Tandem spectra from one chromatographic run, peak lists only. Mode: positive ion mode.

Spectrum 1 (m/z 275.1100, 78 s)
83.0496 2
85.0291 2
95.0498 2
110.0604 2
111.0441 2
112.0759 2
126.0550 3
129.0525 3
137.0958 1
141.1018 3
152.0709 2
169.0495 1
169.0999 1
201.1251 1
215.1054 1
215.1391 2
243.0824 4
243.1331 3
257.1261 2
257.1530 2
258.1122 2
275.1091 100

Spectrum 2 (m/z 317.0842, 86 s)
83.0498 1
84.0450 1
85.0290 1
86.0606 1
95.0495 1
98.0606 1
109.0652 1
110.0606 1
111.0444 1
124.0758 1
126.0549 1
128.0708 1
199.0586 1
215.0526 1
257.0635 3
271.1328 1
285.0585 1
294.0984 1
299.0693 1
299.1361 1
299.1665 2
317.0839 100

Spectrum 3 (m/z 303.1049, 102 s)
83.0496 1
84.0449 1
152.0706 1
167.0817 1
243.1356 1
271.0781 1
271.1264 1
285.1243 1
285.1503 1
303.1046 100

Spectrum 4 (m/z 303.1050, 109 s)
83.0497 1
95.0495 1
96.0449 1
99.0445 1
105.0701 1
107.0861 1
111.0442 1
112.0760 1
149.0602 1
152.0707 1
159.0806 1
167.0820 1
182.0811 1
243.1352 1
253.1180 1
256.8826 1
271.0788 2
271.1290 1
285.0904 1
285.1242 2
285.1528 1
303.1043 100

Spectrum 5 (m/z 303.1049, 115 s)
83.0499 1
95.0498 1
98.0606 1
102.0556 1
110.0603 1
111.0445 1
112.0761 1
116.0712 1
119.0857 1
125.0601 1
152.0708 1
167.0825 1
182.0813 1
194.0815 1
208.0977 1
243.1357 1
253.1183 1
271.0793 1
271.1287 1
285.1236 2
285.1516 1
303.1047 100

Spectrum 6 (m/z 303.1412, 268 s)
81.0706 1
100.1124 2
109.0651 1
121.0649 1
135.0803 1
157.1010 1
169.1013 1
171.1165 1
176.1280 2
179.0703 1
197.0961 1
227.1203 1
229.1185 1
243.1035 1
257.1164 2
259.1065 1
271.1065 3
271.1423 1
285.0854 3
285.1194 2
285.1554 2
303.1394 100

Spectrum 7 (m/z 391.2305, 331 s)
197.0960 1
241.1224 1
243.1009 1
253.1232 1
267.1017 1
271.1323 1
281.1171 1
285.1129 2
299.1287 2
313.1084 2
313.1445 1
327.1236 2
327.1598 1
331.1200 2
331.1581 1
345.1344 2
345.1721 1
359.1196 2
359.1593 3
373.1312 3
373.1707 3
391.2294 100

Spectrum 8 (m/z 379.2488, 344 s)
89.0602 100
133.0860 65
213.0911 49
227.1064 61
241.0851 44
241.1219 50
255.1015 52
255.1376 46
273.1121 66
287.1292 57
301.1077 68
301.1445 59
315.1237 66
315.1597 55
319.1208 58
333.1336 57
343.1546 51
347.1197 74
347.1569 76
361.0817 94
361.1296 90
361.1678 88

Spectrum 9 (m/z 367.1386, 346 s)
173.0959 15
201.0909 18
215.1065 19
229.0858 17
229.1217 16
243.1013 20
257.1170 15
261.1122 18
271.0962 16
275.1287 15
289.1074 23
289.1441 14
303.1240 20
307.1191 16
317.1033 15
321.1334 20
331.1537 17
335.1172 23
335.1581 20
349.1287 28
349.1672 22
367.1371 100

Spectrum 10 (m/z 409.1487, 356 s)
215.1066 12
243.1014 14
257.1165 14
271.0958 15
271.1318 12
285.1116 20
299.1273 15
303.1226 17
313.1060 18
313.1424 14
317.1388 12
331.1174 22
345.1334 16
349.1295 16
359.1132 14
363.1432 17
373.1648 13
377.1266 24
377.1671 14
391.1391 25
391.1778 18
409.1469 100

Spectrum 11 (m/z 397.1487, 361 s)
213.0913 10
227.1069 10
231.1011 12
245.1166 9
259.0949 14
273.1104 15
287.0896 10
287.1259 9
291.1213 10
301.1053 15
301.1416 10
319.1161 18
333.1315 13
337.1262 13
347.1110 13
351.1421 10
361.1248 10
361.1634 9
365.1245 14
379.1371 16
379.1752 9
397.1448 100

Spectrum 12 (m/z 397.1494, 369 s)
114.0916 23
213.0914 19
215.1064 18
227.1070 18
231.1015 24
245.1166 21
259.0941 25
259.1305 18
273.1096 30
287.1252 19
291.1203 19
301.1043 28
301.1407 22
305.0998 19
319.1151 36
333.1317 22
337.1261 21
347.1097 24
365.1230 27
379.1363 29
379.1740 19
397.1440 100

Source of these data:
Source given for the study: Microbiota
Mass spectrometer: Q Exactive
Sample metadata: material: coral reef dissolved organic matter; method: Q Exactive
Title: 190325 TX CU18 MCSMAC MeOH H20 FA
MassIVE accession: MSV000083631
